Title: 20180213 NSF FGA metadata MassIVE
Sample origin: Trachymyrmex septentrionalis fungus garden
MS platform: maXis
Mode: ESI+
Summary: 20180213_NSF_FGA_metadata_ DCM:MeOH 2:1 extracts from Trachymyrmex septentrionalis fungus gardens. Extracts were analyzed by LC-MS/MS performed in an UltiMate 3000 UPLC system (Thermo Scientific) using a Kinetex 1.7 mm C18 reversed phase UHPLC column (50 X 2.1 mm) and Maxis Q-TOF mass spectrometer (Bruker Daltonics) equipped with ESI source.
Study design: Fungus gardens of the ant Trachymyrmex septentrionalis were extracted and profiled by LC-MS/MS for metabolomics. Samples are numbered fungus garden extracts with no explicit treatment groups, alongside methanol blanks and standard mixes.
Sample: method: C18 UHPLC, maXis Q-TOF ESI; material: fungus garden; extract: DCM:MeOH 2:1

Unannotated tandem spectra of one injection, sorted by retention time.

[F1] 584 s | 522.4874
95.0827 117
118.9935 121
125.1314 52
147.1219 100
166.9545 146
179.1754 121
184.0056 117
212.2453 137
224.2364 999
225.2422 185
238.2566 581
252.2651 185
258.2449 174
270.2435 327
284.2424 119
285.1682 98
307.1087 110
380.2769 90
439.8381 87
503.4665 52
507.2857 121
520.5005 119

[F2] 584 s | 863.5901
109.0630 78
163.1011 84
205.1697 105
249.1171 73
263.2397 86
265.1175 78
277.1537 73
293.0982 101
294.0952 113
309.1013 110
311.1145 358
377.1207 93
399.2963 90
408.2396 99
416.1463 107
629.4037 83
652.0421 78
691.4482 76
697.5541 142
803.5762 125
861.5929 281
863.5886 999

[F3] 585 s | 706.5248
219.1694 80
239.2354 116
260.1285 77
285.9893 89
325.2732 81
326.2733 77
344.1815 92
362.2003 97
364.2034 82
373.1804 101
376.2536 80
390.1805 107
392.2735 82
418.2552 134
482.2601 96
563.5134 363
564.5120 519
565.5217 84
594.4025 375
595.4020 152
650.4717 80
706.5344 999

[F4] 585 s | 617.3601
203.1479 106
219.1735 999
219.2112 98
220.1237 79
220.1830 180
275.0729 80
293.0845 107
317.0763 104
333.1167 329
336.1229 236
337.1219 139
351.1245 470
434.0088 97
449.2699 104
457.1738 82
475.1263 80
475.1534 86
539.1551 125
540.0128 210
558.0157 87
569.3456 82
595.2358 211

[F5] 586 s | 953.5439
163.0904 117
163.1102 397
164.1097 167
205.1157 161
415.1762 483
453.2127 114
563.0468 124
563.2305 999
564.1768 126
564.2304 472
619.2919 439
620.2831 224
620.3164 174
675.3580 390
676.3593 553
678.3510 103
711.2646 129
729.2914 96
731.4103 462
732.3804 96
767.3351 203
768.3435 147

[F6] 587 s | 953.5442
149.0585 232
159.0837 174
163.1191 131
205.1185 148
231.0940 100
275.1606 100
415.1714 210
563.2352 999
564.2266 280
565.2327 174
619.3041 331
620.3017 342
675.3409 430
676.3700 188
676.4503 104
677.3739 122
711.2462 104
729.2805 175
731.4154 326
731.4575 169
732.4128 291
767.3212 102

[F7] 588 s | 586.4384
124.0843 34
226.0966 42
282.1590 46
324.2142 31
342.2188 33
362.1905 160
418.2493 512
419.2520 131
474.2453 37
474.3102 999
475.3117 296
476.3151 45
530.3748 338
531.3745 131
558.0211 60
586.4390 73

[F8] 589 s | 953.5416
148.1145 111
163.1098 340
415.1758 150
458.1821 125
471.2391 199
514.2646 111
563.2299 928
564.2311 471
565.2349 376
566.2382 109
570.3420 96
619.2893 999
620.2986 336
675.3539 624
676.3546 462
676.4258 122
711.2750 100
731.4161 515
732.3189 96
732.4172 234
732.4861 100
733.4342 105

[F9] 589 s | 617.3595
149.0626 51
195.0020 63
203.1432 116
219.1457 64
219.1737 999
220.1768 271
259.1667 113
273.0984 54
279.1924 50
291.1046 52
333.0711 51
334.1118 51
338.1139 66
349.1314 62
351.1254 107
369.3269 64
475.1856 76
535.9596 55
540.0040 103
549.2874 61
558.2535 53
617.3562 67

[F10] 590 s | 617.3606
163.1141 79
206.1232 67
219.1717 999
220.1760 180
221.1787 77
259.1625 140
333.1102 212
336.1309 68
351.1276 180
413.1752 89
434.1672 92
475.1705 100
475.2162 66
477.1514 68
477.2664 111
539.9868 74
540.0259 75
552.3055 76
558.0264 88
567.3035 68
569.2851 88
615.6348 90

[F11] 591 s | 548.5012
98.0628 68
98.0924 109
109.0989 77
113.1034 62
121.1026 80
154.1628 63
172.1315 81
175.1775 85
193.0108 201
221.2206 65
238.2518 956
239.2603 87
252.2670 999
253.2693 58
284.2579 295
285.2624 140
298.2672 243
305.1361 180
306.1342 241
441.2757 58
475.3011 66
476.4323 62

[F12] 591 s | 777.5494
107.0846 94
174.0879 95
183.0599 101
205.0827 95
234.0818 93
239.0904 183
249.0725 249
267.0830 313
285.0943 259
355.0710 161
360.0219 97
409.2633 126
411.2465 110
564.4490 90
589.1572 89
663.4114 121
664.4110 152
715.5049 155
719.4548 97
760.5851 95
775.5327 559
777.5464 999

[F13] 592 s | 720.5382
135.0723 69
195.0023 196
234.1460 179
250.1066 70
260.1229 76
278.1369 199
279.1431 96
280.1685 93
324.1398 166
346.2744 81
384.1677 71
390.2677 120
436.2740 148
437.2858 149
452.2986 202
496.2439 76
496.2892 445
548.4012 121
565.4290 72
608.4157 560
609.4140 212
720.5424 999

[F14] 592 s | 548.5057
96.0867 150
121.1039 190
125.0611 122
138.1294 102
149.1322 168
193.0150 999
211.0220 267
224.2378 448
225.2404 130
233.2250 114
238.2519 259
240.2298 94
252.2682 634
253.2737 195
270.2422 448
298.2803 259
305.1377 905
306.1433 141
319.2963 96
324.1595 125
494.0258 97
545.2947 119

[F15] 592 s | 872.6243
267.0859 36
339.1093 38
346.1675 53
360.1378 49
362.1574 208
362.1942 51
382.1720 40
436.2281 32
653.0622 34
696.4720 40
698.4651 59
700.4813 33
748.4767 35
761.4913 68
786.9778 35
810.5741 56
812.6025 72
813.6129 120
814.6071 32
869.7438 35
870.6096 136
872.6303 999

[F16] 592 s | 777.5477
195.0988 102
221.0848 111
223.0712 100
223.1036 191
249.0746 132
266.9993 94
267.0869 374
268.0938 158
279.1679 127
285.0960 244
293.1686 88
299.0571 194
304.1512 90
333.1771 97
605.4056 96
606.3933 106
660.0546 102
663.4166 160
718.5521 95
741.5092 96
775.5383 602
777.5459 999

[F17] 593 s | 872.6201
114.0882 41
207.1249 46
270.1521 39
289.1401 41
316.1608 75
323.1114 37
353.1765 41
362.1885 50
379.1628 44
391.2593 41
515.4417 40
549.3369 38
573.4014 41
588.3567 42
672.4014 48
700.4922 39
760.4911 100
783.0455 38
812.5992 122
813.6188 77
870.6168 175
872.6296 999

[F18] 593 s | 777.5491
155.0786 77
195.0989 69
221.0537 66
221.0771 166
224.1037 74
255.0695 63
265.0648 120
267.0849 332
268.0943 90
285.0952 94
305.1792 76
380.2148 61
535.3107 81
605.4239 129
663.4080 110
716.5352 61
717.5199 76
773.5608 94
773.6351 61
775.1231 64
775.5300 379
777.5413 999

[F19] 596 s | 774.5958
155.1442 94
203.1549 113
219.1734 510
220.1755 160
221.0779 138
241.0631 105
245.0669 106
267.0837 229
285.0025 170
285.0955 185
293.1890 333
455.2979 118
457.2995 151
497.3452 137
511.3568 993
512.3620 351
513.3581 165
556.4236 128
717.5046 130
761.5716 96
771.0242 101
774.5927 999

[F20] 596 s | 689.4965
186.0371 28
211.0330 54
221.0350 28
230.0740 58
258.1211 33
280.2964 40
353.1219 30
354.2049 34
405.2146 37
448.3416 41
465.2473 105
466.2518 70
467.2614 36
495.3846 28
577.3696 299
578.3671 78
579.3766 40
580.3883 34
600.3880 30
603.4991 36
643.5904 34
689.4930 999

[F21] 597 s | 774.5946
115.9592 206
138.0640 139
173.1517 141
203.0750 135
203.1407 233
219.1736 543
221.1813 165
239.1008 133
293.1880 177
294.1983 131
497.3298 165
511.3522 999
512.3419 230
512.3771 258
513.3649 160
554.3976 263
555.4077 217
568.4356 158
660.4219 261
734.3116 144
772.7155 166
774.5837 515

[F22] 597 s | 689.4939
166.0975 21
195.0055 19
207.0899 23
218.0743 16
228.0827 19
243.0465 20
273.2596 21
353.1264 19
366.2128 18
447.2322 30
465.2425 38
466.2393 29
522.3446 23
577.3701 144
578.3778 51
579.3092 18
579.3727 18
580.3590 21
633.5551 18
686.4692 33
687.3845 17
689.4944 999

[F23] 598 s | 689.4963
137.1299 20
149.0611 34
219.1906 24
240.0586 20
263.9947 21
280.2616 20
385.3342 24
435.2111 27
448.3076 26
465.2473 55
466.2628 21
467.2642 28
577.3188 24
577.3751 294
578.3668 169
579.3917 29
589.3576 21
631.4334 23
686.4585 30
687.4435 26
687.5808 23
689.4956 999

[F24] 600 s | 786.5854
229.1057 15
237.0810 21
237.1041 17
249.1047 31
280.1098 17
286.1961 16
333.1195 19
404.2035 18
415.0482 16
489.2474 15
581.4600 16
634.9868 16
654.1922 15
672.4399 51
674.3535 15
674.4679 136
675.4571 24
677.0585 19
778.5096 15
784.1609 18
784.5652 149
786.5833 999

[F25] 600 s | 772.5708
101.0703 147
166.0950 97
194.1275 140
201.1092 123
222.1515 224
223.0978 130
225.1533 116
228.1149 125
250.0792 105
259.0644 111
263.1942 99
322.2081 105
335.2218 527
336.2168 123
391.1742 103
391.2787 693
391.3965 104
575.4304 183
582.9234 114
672.3842 95
689.4745 116
772.5773 999

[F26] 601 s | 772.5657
164.0243 149
209.1133 127
219.1720 189
267.2067 137
319.1029 147
321.1997 142
335.2177 877
336.2138 263
391.2812 561
392.1929 140
392.2723 193
414.1759 137
424.2668 180
483.9904 134
511.3486 217
519.3602 369
606.4772 289
660.4346 149
691.5170 131
769.2926 147
770.7560 137
772.5660 999

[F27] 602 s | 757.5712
155.1059 29
215.1077 27
242.0639 34
363.1688 29
416.9793 31
432.2455 65
515.3928 97
517.4013 31
523.3263 30
543.3911 30
544.3704 36
561.3807 31
591.5342 27
645.4260 86
646.4424 42
647.4591 29
675.9868 32
690.5005 31
690.8016 31
691.5114 50
692.5116 57
757.5710 999

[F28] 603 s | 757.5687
151.1472 34
205.0155 38
291.1397 25
319.1375 31
336.2818 26
355.1848 27
403.2566 38
406.9726 31
431.2545 40
432.2344 52
433.2431 34
515.3786 96
516.3871 28
567.2064 27
581.5222 36
645.4385 144
646.4486 75
672.9250 32
691.4996 67
713.4718 31
755.5097 31
757.5685 999

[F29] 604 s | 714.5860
95.0748 196
164.0065 160
167.0694 264
173.1272 177
176.9964 181
195.0005 209
195.0733 196
239.0536 933
241.0673 999
309.3300 164
314.1378 168
315.1328 215
337.2053 155
423.2861 168
479.2275 160
521.4875 196
523.4588 266
592.3870 181
602.3981 170
710.5156 168
711.8283 179
712.4763 160

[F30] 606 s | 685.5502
115.9610 64
149.0565 42
261.1888 54
279.1920 56
295.1157 69
344.0440 49
373.2266 50
373.2829 919
374.2884 130
375.2812 63
423.1914 44
447.2275 54
465.2491 106
527.3403 51
577.3212 67
577.3675 353
578.3755 59
579.0118 43
649.4348 45
683.4254 71
683.5462 57
685.5483 999

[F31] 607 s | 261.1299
100.9684 117
133.9670 128
169.0928 185
178.0688 137
195.2412 100
202.8525 72
228.8892 143
259.1024 93
261.1306 999

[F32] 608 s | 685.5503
133.0992 72
169.0488 102
224.2071 83
230.0732 76
239.0564 91
241.0698 83
312.1650 68
333.2787 84
342.7736 123
371.2473 74
373.2783 999
374.2846 141
443.2116 73
459.0987 96
516.0244 76
526.3013 105
563.5104 65
577.3770 203
587.4890 73
591.2736 85
683.4372 183
685.5461 719

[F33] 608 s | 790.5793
194.0873 41
265.1453 35
279.0884 89
289.2284 43
356.1566 55
361.0336 41
436.2665 37
445.2775 48
461.3264 39
465.2516 36
548.3884 70
673.0458 38
678.4518 69
679.4330 40
705.9760 42
725.8345 37
734.5164 53
769.0366 34
786.5584 97
787.5274 38
787.5886 151
790.5887 999

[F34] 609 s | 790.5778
184.0727 60
245.1382 60
251.1551 49
306.1247 51
323.2311 51
343.1010 43
370.1175 72
420.8604 46
505.1349 55
545.1543 43
548.3248 54
553.4432 51
560.1177 46
577.3820 44
603.1002 53
678.4590 52
679.4566 144
786.5370 142
786.5852 87
787.5989 49
788.5806 100
790.5804 999

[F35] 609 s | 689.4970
115.0713 61
133.9693 67
141.0665 80
169.9881 81
255.1440 60
300.7956 68
373.2787 129
375.2984 67
459.3203 59
465.2467 153
525.4798 92
577.3741 238
578.3911 93
579.3738 130
579.4333 83
589.5497 59
685.5509 62
686.4319 84
686.4810 67
687.4636 69
687.5614 125
689.4974 999

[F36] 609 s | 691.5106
115.0888 205
170.0674 158
184.8812 134
190.8953 183
202.0128 139
213.1645 176
277.9277 146
279.2162 131
280.2447 151
300.2488 139
304.9499 131
353.1141 181
436.1960 190
443.1474 166
465.2458 381
537.2214 141
544.5348 158
577.3665 567
578.3824 285
579.3771 348
689.4860 999
691.5085 972

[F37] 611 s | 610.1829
147.0633 117
149.0432 160
167.0527 81
221.0843 341
239.0941 450
266.9988 466
281.0497 253
285.0065 513
286.0107 115
287.0102 85
299.0590 418
301.0553 97
303.0200 67
355.0682 999
356.0678 352
357.0691 131
359.0277 71
400.9834 139
401.9836 162
402.9738 67
415.0352 121
418.9905 143

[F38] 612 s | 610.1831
147.0625 134
167.0542 233
221.0839 214
223.0729 125
239.0918 342
240.0925 255
266.9982 411
267.9969 99
281.0476 406
282.0466 81
285.0088 606
286.0109 197
299.0611 457
300.0615 124
326.9692 89
344.9736 139
355.0692 999
356.0664 376
357.0677 257
400.9886 202
418.9950 232
419.9885 119

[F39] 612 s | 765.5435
163.9990 84
201.1294 76
223.1062 71
259.0926 72
273.1042 119
299.1438 85
304.8894 97
320.1519 74
350.1623 66
392.0267 58
401.0548 72
461.1537 63
463.1803 58
485.0249 59
491.2901 66
505.2633 70
666.9865 62
739.9193 73
750.5485 59
761.5702 61
763.4861 94
765.5385 999

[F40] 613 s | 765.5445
105.0684 94
140.9657 63
153.1301 90
181.0842 72
203.1775 68
265.1015 63
273.1407 84
290.1332 65
429.0263 73
485.0167 75
506.9670 58
538.4840 59
596.9948 65
597.2249 78
615.4807 67
667.4559 60
682.9792 63
707.0552 121
762.5599 80
762.5887 84
763.8427 63
765.5431 999

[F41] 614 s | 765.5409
198.0798 117
216.0758 130
217.0687 103
267.1203 141
303.9214 101
327.1313 108
355.1274 112
372.8935 118
374.9832 155
379.0191 105
389.6597 124
419.2574 108
438.2147 96
471.4252 103
547.2861 91
554.4080 117
678.4756 96
682.9646 184
762.5037 125
763.0007 101
763.5225 175
765.5369 999

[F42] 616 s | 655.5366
163.0449 18
165.0870 21
193.1786 19
241.0219 17
287.0352 31
311.3063 28
317.9256 21
319.1018 19
354.9809 17
355.3564 21
373.2839 509
374.2844 259
375.2859 21
395.8069 26
398.0662 27
403.0257 23
420.0929 18
527.3098 20
594.4559 20
626.2483 23
650.0833 22
655.5366 999

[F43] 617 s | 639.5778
115.0828 77
177.0538 120
222.9783 63
228.1528 56
283.0142 60
293.1554 75
323.9738 61
324.2389 75
357.2810 70
359.9631 72
403.1760 53
415.1547 65
473.0317 74
485.2520 63
501.3075 67
521.4827 63
554.4433 50
568.4938 65
579.3701 95
637.3525 52
637.5016 58
639.5815 999

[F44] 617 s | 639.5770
115.0832 224
135.1185 135
156.9840 113
195.0624 83
233.0891 82
233.1496 72
277.2679 101
304.0939 98
310.3040 69
332.1798 48
341.0823 98
351.2235 95
375.0445 55
429.0629 73
525.9977 65
548.9744 69
554.9896 49
573.5193 65
583.2822 81
601.1599 69
636.4432 72
639.5757 999

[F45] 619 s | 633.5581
97.1019 217
115.0820 999
117.0721 138
145.1061 159
163.0020 149
167.9991 136
183.1120 138
208.1126 123
216.9214 118
237.2010 129
265.2553 186
305.2900 114
319.3078 129
324.3223 119
333.2874 268
351.2977 303
367.0096 124
369.3075 144
370.3246 123
529.2766 116
631.5072 174
631.6985 121

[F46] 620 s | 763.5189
97.0747 196
101.0702 999
115.9651 134
223.0982 91
283.2130 91
435.3218 93
441.2359 105
457.3347 129
495.2600 115
511.1545 121
531.4587 112
586.4810 115
607.4074 135
648.2889 82
664.3133 103
665.4385 105
666.2870 149
681.5338 106
701.0164 99
703.3551 102
718.2832 102
720.3862 111

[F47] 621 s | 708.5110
439.2019 160
440.2094 37
495.2648 838
496.2674 209
497.2743 46
551.3273 999
552.3297 413
553.3361 83
607.3906 978
608.3918 335
609.3989 71
663.4521 603
664.4560 252
665.4643 59

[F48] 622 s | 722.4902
495.2635 203
496.2659 63
551.3282 200
552.3299 60
607.3897 127
608.3973 60
663.4518 55
685.4340 999
686.4402 43

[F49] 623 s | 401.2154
116.9682 118
208.0389 201
234.0544 98
246.0849 169
248.0644 214
248.9825 152
266.0946 138
275.0630 138
278.0737 94
301.1469 145
307.2507 121
309.9789 117
317.1314 184
344.6665 117
345.1599 194
351.9359 108
352.6743 999
353.1755 314
353.6758 596
354.0219 118
354.1679 449
399.3078 86

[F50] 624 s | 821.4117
158.0990 61
159.0889 42
162.0533 72
257.9848 56
374.2684 48
413.1921 66
421.2191 38
495.2652 49
586.0740 31
685.3420 55
685.4332 999
685.5092 35
686.4329 390
687.4435 110
744.5567 67
765.4823 34
817.6138 39
818.0789 59
819.4264 46

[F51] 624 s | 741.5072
117.9564 102
173.1269 125
194.9875 116
198.9715 231
228.9984 116
285.1833 104
299.2581 102
308.1512 85
320.1061 78
323.1508 77
327.2865 80
394.2057 106
475.2364 71
523.4662 88
599.5013 114
684.8682 84
685.4410 403
685.6765 113
686.4407 78
687.4506 72
697.4401 84
741.5128 999

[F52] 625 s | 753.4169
120.9653 77
147.0672 91
156.9830 56
198.9726 111
374.3024 54
380.9888 44
405.0035 62
439.2004 54
471.1443 51
495.2672 47
551.3295 183
611.4853 78
617.0125 55
685.4307 999
686.4312 302
687.4500 72
691.4306 67
710.3882 75
715.4122 60
723.3752 60
750.4937 82
751.5289 51

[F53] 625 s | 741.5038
133.0960 109
164.0057 67
184.8914 79
198.9716 114
209.0405 81
255.1344 71
359.0277 72
365.1307 68
367.1305 67
422.9956 98
468.8612 65
475.2284 72
489.7528 94
663.4484 78
675.1177 92
677.5105 80
685.4253 195
738.7900 69
739.3614 107
739.4403 92
739.4752 96
741.5053 999

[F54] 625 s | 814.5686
151.1212 124
152.0848 148
153.1392 307
173.1525 125
176.0745 129
249.2018 150
344.9852 124
487.3139 113
496.9738 129
526.5714 115
679.0272 131
681.2537 152
685.4169 145
686.4453 210
744.0154 155
744.5435 122
748.5157 162
757.5734 117
761.0155 145
777.5175 150
813.0584 125
814.5664 999

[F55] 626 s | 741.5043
96.0882 59
158.9704 59
164.0168 49
174.1377 38
189.0535 39
193.0453 39
193.1196 41
195.0090 94
198.9733 118
235.0983 39
242.1277 45
257.0223 40
271.1246 41
287.1927 58
299.0283 60
483.3757 41
495.2619 40
525.0146 46
685.4413 158
687.4628 39
737.5511 54
741.5070 999

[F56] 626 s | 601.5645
135.9699 96
174.9542 119
189.0777 146
206.0520 98
213.0099 77
214.8804 107
296.9741 118
299.8744 108
311.1096 79
341.1642 83
350.3556 94
367.9277 96
398.2616 97
414.9274 105
428.8877 76
518.8944 98
542.0182 105
543.4661 139
563.0541 79
598.6484 91
598.9514 146
601.5610 999

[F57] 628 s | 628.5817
107.9655 105
117.9583 79
144.9882 45
167.9957 70
189.0446 86
229.0422 77
285.0267 56
294.9537 67
381.0987 49
408.0358 51
436.1407 51
493.2052 76
498.9810 46
507.1129 47
559.4540 55
559.5145 486
560.5059 56
560.5363 49
574.4441 63
580.5804 60
582.2711 70
628.5851 999

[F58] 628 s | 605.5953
196.0804 114
239.2356 133
251.1582 108
252.2296 108
261.0010 156
280.0082 106
303.1536 119
324.3198 472
325.3131 163
341.3478 999
342.3482 174
350.4218 137
351.3454 130
354.1862 128
367.3649 614
368.3614 268
401.9920 176
438.2207 158
507.3197 106
564.9945 106
602.5797 227
603.4457 114

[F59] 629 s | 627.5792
194.0224 29
301.3067 13
317.1631 18
367.3696 17
381.2211 25
390.9064 13
415.9561 17
437.9807 21
507.3660 23
534.2084 20
559.4638 16
559.5103 110
559.5760 24
560.5331 21
561.5240 15
586.8717 19
624.0306 29
624.3889 14
624.6318 20
625.0521 12
625.5799 20
627.5795 999

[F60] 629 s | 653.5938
116.0776 53
161.1282 57
192.9412 82
209.0731 64
236.9810 72
247.0648 55
258.9804 50
262.1007 65
279.1953 51
301.2104 94
339.3347 70
341.3510 190
342.3662 74
351.3428 67
367.3695 87
377.0926 50
416.9691 49
480.1097 63
498.2320 66
570.9530 85
595.5058 50
653.5893 999

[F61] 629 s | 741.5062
138.1314 25
197.0805 22
198.9715 36
205.0798 24
206.8856 19
232.0969 20
245.2257 18
275.0243 21
279.0450 18
335.1011 19
391.2817 25
414.9850 17
423.2018 26
431.0494 21
574.9508 17
591.4237 23
601.5242 18
659.9352 22
685.4262 21
686.4638 27
732.4042 17
741.5067 999

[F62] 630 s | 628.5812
115.9592 96
216.1397 80
219.1754 69
230.9544 98
231.1558 134
237.2192 87
266.9899 101
267.0372 115
350.2813 74
350.3375 125
350.3876 102
351.3525 72
367.3661 400
368.3770 74
485.2823 66
529.7817 59
555.0197 93
559.5253 67
560.5884 61
562.3179 179
627.0258 68
628.5843 999

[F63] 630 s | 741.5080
121.0996 23
195.0075 52
195.0415 28
196.0057 27
198.9732 29
270.1038 24
284.9210 22
292.0966 20
328.9970 21
391.2829 22
423.2075 25
423.2578 35
475.2455 24
491.9878 24
497.2218 21
596.9988 25
615.4903 20
658.4893 26
676.9879 24
739.1836 26
739.4536 38
741.5063 999
